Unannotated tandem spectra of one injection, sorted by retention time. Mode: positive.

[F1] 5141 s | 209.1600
No.	m/z	intensity
1	149.0405	70
2	151.1905	9
3	152.1210	21
4	163.0484	3
5	167.0930	35
6	167.9334	3
7	191.0787	100
8	192.1307	6

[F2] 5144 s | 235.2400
No.	m/z	intensity
1	118.1303	100
2	132.1034	6
3	138.1287	16
4	153.1054	5
5	175.1496	6
6	178.1540	14
7	193.0246	11
8	217.2556	7

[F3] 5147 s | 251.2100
No.	m/z	intensity
1	98.1187	7
2	124.1220	12
3	134.1636	4
4	138.1282	5
5	140.1682	3
6	154.1551	100
7	175.1799	3
8	180.2213	9
9	191.1809	16
10	193.2351	10
11	194.1903	29
12	195.1339	3
13	209.2608	7
14	215.1891	4
15	223.2598	4
16	233.1771	32
17	234.2346	28

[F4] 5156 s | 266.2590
No.	m/z	intensity
1	113.1542	8
2	126.1703	8
3	138.1434	3
4	140.1637	16
5	141.1751	6
6	151.1163	13
7	152.0980	17
8	154.1372	19
9	166.1348	50
10	167.1127	52
11	180.1787	100
12	181.0339	8
13	194.1973	58
14	206.2197	6
15	207.1686	4
16	208.1527	14
17	209.1578	87
18	224.1645	3
19	248.1734	18
20	249.1436	10

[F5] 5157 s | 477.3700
No.	m/z	intensity
1	102.1205	4
2	109.1478	6
3	137.0723	5
4	179.1142	6
5	319.3221	4
6	335.1864	4
7	345.9187	3
8	353.2456	5
9	361.2065	4
10	373.2608	4
11	390.0589	3
12	392.2926	6
13	393.1789	6
14	401.0248	4
15	403.3018	5
16	413.9979	4
17	417.3225	33
18	419.3304	21
19	420.4191	17
20	421.3261	9
21	431.4689	9
22	433.3475	7
23	436.3428	6
24	441.4072	16
25	442.3252	6
26	459.3262	100
27	460.3073	80
28	461.6638	4

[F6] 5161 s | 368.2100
No.	m/z	intensity
1	132.0962	100
2	308.0703	4
3	349.3927	3
4	350.2831	12
5	351.4001	6

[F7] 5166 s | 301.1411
No.	m/z	intensity
1	105.0667	7
2	109.1121	24
3	111.0510	5
4	125.0853	16
5	162.2112	36
6	170.9845	17
7	180.0726	17
8	187.0992	7
9	196.2407	4
10	203.0667	5
11	205.1826	13
12	210.0888	6
13	219.1726	21
14	227.1967	14
15	229.2812	8
16	230.9410	16
17	240.2987	100
18	241.1566	53
19	242.1235	22
20	243.1172	36
21	244.2216	75
22	245.1742	51
23	255.2762	14
24	257.1933	9
25	258.1850	14
26	282.3546	41
27	283.3416	75
28	284.1848	50

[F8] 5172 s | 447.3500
No.	m/z	intensity
1	92.0972	6
2	104.9445	5
3	123.1182	6
4	133.9837	7
5	149.0232	100
6	159.1572	5
7	163.1133	6
8	205.1977	6
9	215.2733	6
10	218.2055	6
11	235.1421	8
12	313.1321	5
13	359.1328	5
14	361.0260	9
15	403.8299	6
16	445.7214	5

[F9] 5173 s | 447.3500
No.	m/z	intensity
1	99.0947	17
2	141.0825	67
3	149.0581	5
4	235.1546	7
5	287.9361	4
6	289.2058	100
7	303.2987	4
8	307.1321	31
9	362.1383	4
10	363.0985	4
11	387.2522	15
12	388.1805	4
13	389.2229	8
14	403.3949	4
15	405.1820	4
16	411.4334	7
17	429.4220	30
18	430.2695	13
19	431.1204	14

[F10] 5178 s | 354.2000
No.	m/z	intensity
1	103.0366	100
2	118.0841	38
3	175.0735	60
4	294.2641	3
5	336.3917	11
6	337.2269	37

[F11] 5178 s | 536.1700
No.	m/z	intensity
1	149.0448	27
2	167.0553	11
3	221.0844	6
4	223.0635	6
5	239.0948	4
6	281.0511	37
7	299.0616	71
8	302.9087	7
9	304.9046	4
10	320.9192	15
11	322.9145	9
12	341.0178	4
13	344.9761	9
14	358.8438	10
15	359.0281	11
16	392.8521	7
17	415.0364	37
18	417.8571	47
19	433.8516	6
20	434.8600	10
21	451.8623	13
22	476.8701	100
23	494.8825	5
24	503.1075	7

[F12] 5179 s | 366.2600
No.	m/z	intensity
1	95.0964	15
2	123.1177	20
3	131.9962	19
4	154.1203	100
5	191.1992	16
6	205.1702	15
7	268.3007	31
8	281.1159	30
9	293.6884	20
10	296.2962	21
11	312.7065	16
12	330.2041	23
13	348.2209	24

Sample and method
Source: Homo sapiens
Acquired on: LTQ Orbitrap Velos
Preparation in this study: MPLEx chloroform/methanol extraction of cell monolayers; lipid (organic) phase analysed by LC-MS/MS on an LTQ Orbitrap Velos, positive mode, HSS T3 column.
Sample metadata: treatment: mock infection; method: lipidomics LC-MS/MS positive mode, HSS T3 column, LTQ Orbitrap Velos; material: primary human airway epithelial cells; time: 36 h
Title: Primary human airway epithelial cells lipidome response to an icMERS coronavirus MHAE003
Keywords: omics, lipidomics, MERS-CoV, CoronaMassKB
